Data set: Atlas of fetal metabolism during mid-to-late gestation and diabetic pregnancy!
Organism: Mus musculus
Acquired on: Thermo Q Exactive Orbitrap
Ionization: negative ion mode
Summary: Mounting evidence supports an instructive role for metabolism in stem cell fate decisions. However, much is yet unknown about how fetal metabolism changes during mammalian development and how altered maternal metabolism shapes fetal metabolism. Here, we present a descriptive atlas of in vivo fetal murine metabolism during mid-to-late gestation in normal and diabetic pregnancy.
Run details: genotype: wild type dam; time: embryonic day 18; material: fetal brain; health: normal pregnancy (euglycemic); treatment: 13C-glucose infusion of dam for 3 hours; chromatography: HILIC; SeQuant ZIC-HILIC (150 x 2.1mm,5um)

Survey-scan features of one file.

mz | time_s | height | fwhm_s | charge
198.0588 | 414 | 8.7e4 | 19 | -
118.0620 | 414 | 8.7e4 | 22 | -
449.1110 | 414 | 8.0e4 | 16 | -
298.1118 | 414 | 8.0e4 | 19 | -
195.0413 | 414 | 7.5e4 | 16 | -
399.0915 | 414 | 6.8e4 | 16 | -
357.0644 | 414 | 5.7e4 | 44 | -
143.0327 | 414 | 5.1e4 | 64 | -
405.1217 | 414 | 4.3e4 | 13 | -
221.0645 | 414 | 4.1e4 | 16 | -
405.0849 | 414 | 3.4e4 | 16 | -
375.1113 | 414 | 2.7e4 | 13 | -
166.0203 | 414 | 2.3e4 | 156 | -
306.0838 | 417 | 1.8e5 | 16 | -
521.0289 | 417 | 1.7e5 | 10 | -
314.0161 | 417 | 1.5e5 | 22 | -
334.0785 | 417 | 1.0e5 | 13 | -
646.0433 | 417 | 9.5e4 | 10 | -
443.1175 | 417 | 9.1e4 | 16 | -
131.0327 | 417 | 7.7e4 | 56 | -
366.1182 | 417 | 5.1e4 | 16 | -
369.0643 | 417 | 4.4e4 | 19 | -
383.0970 | 417 | 3.4e4 | 16 | -
332.0419 | 417 | 2.9e4 | 16 | -
320.0628 | 420 | 1.2e5 | 22 | -
254.0318 | 423 | 8.9e4 | 43 | -
756.1474 | 423 | 8.4e4 | 15 | -
168.0409 | 423 | 8.4e4 | 31 | -
231.0965 | 423 | 6.5e4 | 28 | -
999.1015 | 426 | 1.5e5 | 15 | -
310.0884 | 426 | 9.5e4 | 18 | -
207.9876 | 426 | 8.9e4 | 34 | -
299.0988 | 426 | 8.4e4 | 18 | -
226.0462 | 429 | 1.2e5 | 22 | -
294.0264 | 429 | 1.1e5 | 25 | -
334.0421 | 429 | 9.7e4 | 37 | -
253.0115 | 429 | 7.5e4 | 22 | -
128.0054 | 429 | 7.2e4 | 27 | -
149.9843 | 429 | 7.2e4 | 18 | -
376.0291 | 429 | 6.9e4 | 15 | -
93.9706 | 429 | 6.4e4 | 27 | -
152.9935 | 429 | 5.8e4 | 18 | -
242.0776 | 429 | 5.7e4 | 18 | -
329.1212 | 429 | 4.7e4 | 22 | -
880.1422 | 432 | 1.8e5 | 15 | -
363.0707 | 432 | 1.7e5 | 30 | -
664.1113 | 432 | 1.4e5 | 18 | -
106.9787 | 432 | 1.4e5 | 22 | -
167.9950 | 432 | 1.1e5 | 25 | -
236.0026 | 432 | 1.1e5 | 50 | -
423.0916 | 432 | 1.1e5 | 18 | -
88.0286 | 432 | 7.5e4 | 15 | -
173.0431 | 432 | 4.7e4 | 55 | -
886.1973 | 435 | 1.2e5 | 15 | -
81.9509 | 435 | 1.2e5 | 22 | -
382.0596 | 435 | 1.1e5 | 28 | -
278.9961 | 435 | 9.0e4 | 39 | -
550.0636 | 435 | 9.0e4 | 15 | -
596.0804 | 435 | 7.8e4 | 15 | -
145.0480 | 435 | 7.7e4 | 15 | -
88.0440 | 435 | 5.6e4 | 21 | -
341.0695 | 435 | 5.0e4 | 34 | -
116.0331 | 435 | 4.9e4 | 40 | -
277.0565 | 438 | 1.6e5 | 21 | -
425.0504 | 438 | 1.6e5 | 15 | -
402.1610 | 438 | 1.5e5 | 15 | -
145.0529 | 438 | 1.4e5 | 9 | -
341.1472 | 438 | 1.4e5 | 21 | -
71.0120 | 438 | 1.3e5 | 117 | -
432.1239 | 438 | 1.3e5 | 12 | -
311.0598 | 438 | 6.0e4 | 18 | -
638.1669 | 438 | 5.9e4 | 12 | -
123.9002 | 438 | 5.4e4 | 51 | -
667.1131 | 438 | 4.9e4 | 25 | -
152.0419 | 441 | 1.7e5 | 28 | -
113.0223 | 441 | 1.5e5 | 34 | -
310.1230 | 441 | 1.2e5 | 18 | -
174.9588 | 441 | 1.2e5 | 15 | -
392.1975 | 441 | 1.2e5 | 12 | -
556.1185 | 441 | 1.1e5 | 15 | -
321.1026 | 441 | 8.4e4 | 24 | -
892.2520 | 441 | 6.9e4 | 12 | -
687.1880 | 441 | 6.3e4 | 15 | -
163.0229 | 441 | 4.0e4 | 46 | -
384.0468 | 441 | 3.8e4 | 31 | -
145.0644 | 444 | 1.3e5 | 19 | -
562.1737 | 444 | 1.3e5 | 15 | -
121.0387 | 444 | 9.9e4 | 36 | -
304.0762 | 444 | 9.5e4 | 18 | -
125.0158 | 444 | 9.1e4 | 21 | -
182.9868 | 444 | 9.1e4 | 149 | -
228.0790 | 444 | 9.0e4 | 18 | -
407.1973 | 444 | 8.2e4 | 9 | -
349.0629 | 444 | 7.9e4 | 25 | -
373.0847 | 444 | 7.7e4 | 19 | -
298.1107 | 444 | 6.7e4 | 15 | -
322.0864 | 444 | 6.3e4 | 18 | -
85.9985 | 444 | 4.5e4 | 19 | -
321.0434 | 444 | 3.7e4 | 34 | -
522.0831 | 447 | 1.7e5 | 21 | -
128.0524 | 447 | 1.6e5 | 25 | -
337.0865 | 447 | 1.6e5 | 31 | -
129.0559 | 447 | 1.4e5 | 25 | -
167.0413 | 447 | 1.3e5 | 28 | -
238.0182 | 447 | 1.2e5 | 39 | -
319.0756 | 447 | 1.0e5 | 25 | -
150.0765 | 447 | 9.5e4 | 25 | -
292.0562 | 447 | 9.2e4 | 28 | -
73.5674 | 447 | 8.8e4 | 21 | -
350.9826 | 447 | 7.0e4 | 22 | -
838.1261 | 447 | 6.5e4 | 12 | -
197.0536 | 447 | 4.7e4 | 24 | -
73.5665 | 447 | 3.4e4 | 25 | -
145.0802 | 450 | 1.6e5 | 21 | -
182.9348 | 450 | 1.0e5 | 178 | -
808.1651 | 450 | 8.5e4 | 15 | -
83.0119 | 450 | 8.1e4 | 48 | -
125.0334 | 450 | 8.0e4 | 25 | -
201.0187 | 450 | 7.4e4 | 28 | -
185.0739 | 450 | 4.4e4 | 13 | -
140.0695 | 450 | 3.7e4 | 55 | -
394.0954 | 450 | 3.3e4 | 19 | -
365.1324 | 454 | 1.3e5 | 19 | -
145.0485 | 454 | 9.0e4 | 36 | -
188.1014 | 454 | 7.0e4 | 19 | -
322.0185 | 454 | 6.9e4 | 25 | -
302.0973 | 454 | 6.3e4 | 49 | -
321.1276 | 454 | 5.5e4 | 19 | -
163.0588 | 454 | 4.8e4 | 21 | -
265.0181 | 454 | 4.0e4 | 27 | -
218.0648 | 457 | 1.4e5 | 24 | -
254.6958 | 457 | 1.2e5 | 15 | -
339.0821 | 457 | 1.1e5 | 18 | -
471.1008 | 457 | 1.1e5 | 16 | -
175.0572 | 457 | 1.1e5 | 45 | -
253.0000 | 457 | 1.1e5 | 36 | -
378.0693 | 457 | 8.8e4 | 31 | -
306.1277 | 457 | 8.5e4 | 27 | -
96.9754 | 457 | 7.7e4 | 321 | -
219.0681 | 457 | 5.3e4 | 18 | -
221.0747 | 457 | 5.1e4 | 15 | -
184.9311 | 457 | 3.3e4 | 150 | -
375.0342 | 460 | 1.7e5 | 42 | -
766.1019 | 460 | 1.6e5 | 18 | -
264.1069 | 460 | 1.4e5 | 21 | -
393.0449 | 460 | 1.0e5 | 24 | -
453.0694 | 460 | 7.8e4 | 12 | -
339.0608 | 460 | 6.9e4 | 21 | -
413.1528 | 460 | 6.6e4 | 36 | -
293.0402 | 460 | 4.4e4 | 12 | -
193.0334 | 460 | 3.7e4 | 12 | -
306.1029 | 460 | 3.1e4 | 12 | -
164.9531 | 460 | 2.9e4 | 19 | -
171.0753 | 460 | 2.6e4 | 12 | -
356.9730 | 460 | 2.5e4 | 12 | -
323.0786 | 463 | 1.8e5 | 15 | -
328.0556 | 463 | 1.6e5 | 18 | -
324.0819 | 463 | 1.5e5 | 15 | 1
146.0365 | 463 | 1.5e5 | 18 | -
272.0867 | 463 | 1.5e5 | 24 | -
481.0964 | 463 | 1.4e5 | 15 | -
313.1259 | 463 | 1.2e5 | 15 | -
444.1682 | 463 | 1.1e5 | 24 | -
151.0599 | 463 | 1.1e5 | 12 | -
353.0699 | 463 | 1.0e5 | 21 | -
166.0157 | 463 | 8.5e4 | 27 | -
153.5305 | 463 | 5.8e4 | 24 | -
76.5186 | 463 | 5.6e4 | 24 | -
135.5386 | 463 | 5.3e4 | 27 | -
291.0749 | 463 | 4.0e4 | 24 | -
190.9887 | 463 | 2.8e4 | 15 | -
295.0914 | 463 | 2.8e4 | 18 | -
324.0911 | 463 | 2.8e4 | 12 | -
186.1118 | 463 | 2.6e4 | 21 | -
340.0764 | 466 | 1.8e5 | 18 | 1
307.1121 | 466 | 1.8e5 | 21 | -
328.1254 | 466 | 1.0e5 | 18 | -
225.0971 | 466 | 1.0e5 | 18 | -
704.1925 | 466 | 9.0e4 | 12 | -
148.0434 | 466 | 8.1e4 | 24 | -
289.0682 | 466 | 8.0e4 | 24 | -
191.0644 | 466 | 7.9e4 | 18 | -
358.0881 | 466 | 5.1e4 | 12 | -
192.0678 | 466 | 5.1e4 | 18 | -
276.1078 | 466 | 5.1e4 | 21 | -
143.0439 | 466 | 4.4e4 | 18 | -
406.0724 | 466 | 4.1e4 | 15 | -
316.0815 | 466 | 4.0e4 | 18 | -
299.0220 | 466 | 3.0e4 | 12 | -
114.9560 | 466 | 1.9e4 | 74 | -
165.0566 | 469 | 1.8e5 | 21 | -
361.0987 | 469 | 1.4e5 | 15 | 1
320.0595 | 469 | 9.4e4 | 18 | -
214.0134 | 469 | 8.4e4 | 15 | -
99.0431 | 469 | 7.4e4 | 21 | -
429.1012 | 469 | 6.9e4 | 12 | -
169.0288 | 469 | 6.3e4 | 27 | -
129.5386 | 469 | 5.1e4 | 24 | -
317.0851 | 469 | 5.0e4 | 18 | -
363.1051 | 469 | 4.9e4 | 12 | -
173.0543 | 469 | 4.8e4 | 15 | -
236.0284 | 469 | 4.6e4 | 21 | -
140.0096 | 469 | 4.4e4 | 21 | -
819.2552 | 469 | 3.9e4 | 12 | -
218.0284 | 469 | 3.9e4 | 21 | -
217.0564 | 469 | 3.7e4 | 15 | -
383.0807 | 469 | 3.5e4 | 12 | -
271.0581 | 469 | 3.4e4 | 15 | -
138.0175 | 469 | 3.1e4 | 99 | -
322.0665 | 469 | 3.0e4 | 12 | -
96.9582 | 472 | 8.8e4 | 12 | -
247.0913 | 472 | 8.5e4 | 21 | -
96.9640 | 472 | 7.1e4 | 15 | -
170.0321 | 472 | 7.0e4 | 24 | -
258.0362 | 472 | 6.7e4 | 12 | -
293.0970 | 472 | 6.1e4 | 18 | -
295.1030 | 472 | 5.0e4 | 15 | -
469.1224 | 472 | 5.0e4 | 21 | -
250.0911 | 472 | 4.5e4 | 24 | -
357.1308 | 472 | 4.2e4 | 27 | -
294.0999 | 472 | 4.1e4 | 12 | -
215.0437 | 472 | 3.9e4 | 15 | -
241.2150 | 472 | 3.7e4 | 40 | -
423.0267 | 472 | 3.5e4 | 28 | -
228.0620 | 475 | 1.7e5 | 21 | -
98.9719 | 475 | 1.2e5 | 18 | -
146.0519 | 475 | 1.1e5 | 12 | -
154.0250 | 475 | 1.1e5 | 24 | -
659.2258 | 475 | 8.6e4 | 15 | 1
226.0463 | 475 | 8.6e4 | 21 | -
146.0908 | 475 | 6.9e4 | 19 | -
476.1611 | 475 | 6.8e4 | 15 | -
478.1672 | 475 | 6.2e4 | 12 | -
242.0775 | 475 | 6.0e4 | 18 | -
180.9499 | 475 | 5.7e4 | 24 | -
315.0782 | 475 | 5.6e4 | 21 | -
695.2378 | 475 | 5.2e4 | 12 | -
477.1640 | 475 | 5.1e4 | 12 | -
349.1169 | 475 | 4.8e4 | 16 | -
287.0989 | 475 | 4.6e4 | 12 | -
72.0072 | 475 | 3.2e4 | 19 | -
86.0228 | 475 | 3.2e4 | 25 | -
260.0430 | 475 | 2.8e4 | 12 | -
94.9899 | 475 | 2.7e4 | 59 | -
294.0488 | 477 | 1.6e5 | 15 | -
96.9569 | 477 | 1.5e5 | 16 | -
244.0161 | 477 | 1.4e5 | 21 | -
71.0118 | 477 | 1.2e5 | 16 | -
244.0960 | 477 | 8.3e4 | 28 | -
96.9645 | 477 | 7.7e4 | 16 | -
548.1858 | 477 | 7.3e4 | 12 | -
146.0682 | 477 | 5.8e4 | 18 | -
245.0542 | 477 | 5.6e4 | 21 | -
146.0192 | 477 | 4.6e4 | 21 | -
167.0328 | 477 | 3.9e4 | 12 | -
102.0425 | 477 | 3.9e4 | 15 | -
149.0341 | 477 | 3.9e4 | 24 | -
266.0391 | 477 | 3.8e4 | 34 | -
143.0691 | 477 | 3.1e4 | 99 | -
96.9924 | 477 | 2.8e4 | 16 | -
185.1526 | 477 | 2.6e4 | 77 | -
343.0880 | 481 | 1.4e5 | 22 | -
146.0650 | 481 | 1.2e5 | 22 | -
96.9789 | 481 | 7.7e4 | 22 | -
133.0254 | 481 | 5.6e4 | 19 | -
132.0222 | 481 | 5.4e4 | 22 | -
389.0933 | 481 | 4.0e4 | 16 | -
213.0145 | 481 | 3.6e4 | 16 | -
324.0545 | 481 | 3.2e4 | 25 | -
374.0828 | 481 | 2.5e4 | 22 | -
70.0280 | 481 | 2.2e4 | 16 | -
254.2468 | 481 | 2.1e4 | 65 | -
132.0325 | 484 | 6.8e4 | 25 | -
267.0701 | 484 | 5.7e4 | 28 | -
382.0972 | 484 | 5.7e4 | 16 | -
572.1578 | 484 | 4.6e4 | 13 | -
343.0730 | 484 | 4.5e4 | 16 | -
664.1847 | 484 | 4.1e4 | 16 | -
304.0757 | 484 | 2.8e4 | 22 | -
164.9530 | 484 | 2.2e4 | 63 | -
127.0745 | 484 | 1.8e4 | 13 | -
131.0692 | 484 | 1.5e4 | 50 | -
532.1502 | 487 | 1.5e5 | 16 | -
89.0418 | 487 | 7.8e4 | 22 | -
283.0959 | 487 | 4.5e4 | 25 | -
392.0932 | 487 | 3.7e4 | 25 | -
94.9910 | 487 | 3.7e4 | 78 | -
301.0627 | 487 | 3.6e4 | 19 | -
130.0324 | 487 | 2.5e4 | 16 | -
247.0369 | 487 | 2.2e4 | 16 | -
196.0203 | 490 | 1.8e5 | 22 | -
371.0677 | 490 | 1.6e5 | 13 | -
174.0083 | 490 | 1.5e5 | 16 | -
166.0272 | 490 | 1.5e5 | 22 | -
132.0112 | 490 | 1.4e5 | 22 | -
385.1256 | 490 | 6.0e4 | 19 | -
116.0445 | 490 | 5.5e4 | 22 | -
236.0753 | 490 | 3.7e4 | 22 | -
379.0854 | 490 | 3.4e4 | 19 | -
281.2464 | 490 | 1.9e4 | 44 | -
287.0475 | 493 | 9.3e4 | 12 | -
182.9333 | 493 | 8.5e4 | 31 | -
190.9882 | 493 | 4.4e4 | 41 | -
343.1151 | 493 | 4.2e4 | 16 | -
289.0540 | 493 | 3.6e4 | 16 | -
288.0508 | 493 | 3.5e4 | 12 | -
142.0487 | 493 | 3.4e4 | 93 | -
268.0840 | 493 | 3.2e4 | 19 | -
159.0276 | 493 | 3.0e4 | 13 | -
516.1520 | 493 | 2.4e4 | 16 | -
100.0384 | 493 | 2.4e4 | 53 | -
154.0100 | 497 | 1.1e5 | 22 | -
304.0418 | 497 | 1.0e5 | 13 | -
558.0593 | 497 | 9.9e4 | 22 | -
274.1023 | 497 | 7.9e4 | 16 | -
349.0618 | 497 | 6.8e4 | 16 | -
341.1060 | 497 | 6.4e4 | 25 | -
162.0385 | 497 | 6.0e4 | 28 | -
305.0449 | 497 | 4.4e4 | 13 | -
397.1264 | 497 | 4.4e4 | 22 | -
549.0956 | 497 | 3.5e4 | 13 | -
348.0581 | 497 | 3.3e4 | 19 | -
306.0480 | 497 | 3.1e4 | 13 | -
304.0587 | 497 | 3.0e4 | 19 | -
74.9919 | 497 | 2.9e4 | 80 | -
182.9772 | 497 | 2.8e4 | 19 | -
156.0168 | 497 | 2.4e4 | 13 | -
478.0857 | 497 | 2.3e4 | 13 | -
307.0515 | 497 | 2.3e4 | 13 | -
85.0276 | 500 | 1.5e5 | 28 | -
99.0068 | 500 | 1.1e5 | 47 | -
162.0208 | 500 | 1.1e5 | 22 | -
206.0106 | 500 | 8.2e4 | 25 | -
132.0129 | 500 | 3.9e4 | 28 | -
192.9859 | 500 | 3.7e4 | 13 | -
260.0212 | 500 | 3.5e4 | 22 | -
194.0101 | 500 | 3.0e4 | 16 | -
498.0991 | 500 | 2.8e4 | 13 | -
248.9815 | 500 | 2.7e4 | 13 | -
155.0131 | 500 | 2.5e4 | 19 | -
112.0100 | 500 | 2.3e4 | 28 | -
129.0021 | 500 | 2.2e4 | 15 | -
218.0285 | 500 | 1.9e4 | 19 | -
130.0205 | 503 | 1.5e5 | 37 | 1
229.0808 | 503 | 9.6e4 | 22 | -
366.0403 | 503 | 8.8e4 | 15 | -
182.9901 | 503 | 7.7e4 | 58 | -
150.9922 | 503 | 7.7e4 | 25 | -
203.0650 | 503 | 6.6e4 | 19 | -
224.0212 | 503 | 6.6e4 | 22 | -
390.9781 | 503 | 5.5e4 | 19 | -
409.0397 | 503 | 5.5e4 | 19 | -
191.0457 | 503 | 5.4e4 | 25 | -
495.0379 | 503 | 4.8e4 | 12 | -
427.0497 | 503 | 4.3e4 | 19 | -
337.0385 | 503 | 3.7e4 | 22 | -
130.9965 | 503 | 3.7e4 | 44 | -
498.0725 | 503 | 3.6e4 | 16 | -
152.9784 | 503 | 3.3e4 | 12 | -
382.9926 | 503 | 2.8e4 | 12 | -
372.9676 | 503 | 2.8e4 | 15 | -
129.0329 | 503 | 2.7e4 | 22 | -
208.0443 | 503 | 2.4e4 | 28 | -
225.0246 | 503 | 2.3e4 | 12 | -
236.1715 | 503 | 1.7e4 | 31 | -
157.0594 | 503 | 1.6e4 | 16 | -
278.2467 | 503 | 1.5e4 | 31 | -
515.0510 | 506 | 1.6e5 | 15 | -
628.0516 | 506 | 1.3e5 | 15 | -
533.0616 | 506 | 1.2e5 | 15 | 1
232.0082 | 506 | 1.0e5 | 15 | -
313.0015 | 506 | 6.0e4 | 22 | -
326.0357 | 506 | 4.4e4 | 15 | -
355.0491 | 506 | 3.6e4 | 19 | -
294.9910 | 506 | 3.4e4 | 19 | -
144.0042 | 506 | 2.8e4 | 22 | -
517.1079 | 506 | 2.7e4 | 12 | -
317.1075 | 506 | 2.7e4 | 12 | -
122.9654 | 506 | 2.2e4 | 12 | -
364.9818 | 506 | 2.1e4 | 19 | -
117.0536 | 506 | 2.0e4 | 50 | -
298.0213 | 509 | 1.7e5 | 22 | -
379.0253 | 509 | 1.6e5 | 15 | -
448.0006 | 509 | 1.6e5 | 15 | -
258.0363 | 509 | 1.6e5 | 19 | -
637.0529 | 509 | 1.5e5 | 12 | -
316.0317 | 509 | 1.4e5 | 19 | -
171.0390 | 509 | 1.2e5 | 22 | -
96.9754 | 509 | 6.0e4 | 74 | -
189.0494 | 509 | 5.7e4 | 22 | -
166.0124 | 509 | 5.1e4 | 25 | -
305.5413 | 509 | 4.4e4 | 19 | -
120.9787 | 509 | 3.8e4 | 15 | -
147.0327 | 509 | 3.5e4 | 25 | -
616.1444 | 509 | 3.4e4 | 19 | -
182.9470 | 509 | 3.2e4 | 19 | -
129.0008 | 509 | 2.3e4 | 38 | -
319.0409 | 509 | 2.2e4 | 12 | -
401.0026 | 509 | 1.8e4 | 12 | -
127.0743 | 509 | 1.7e4 | 28 | -
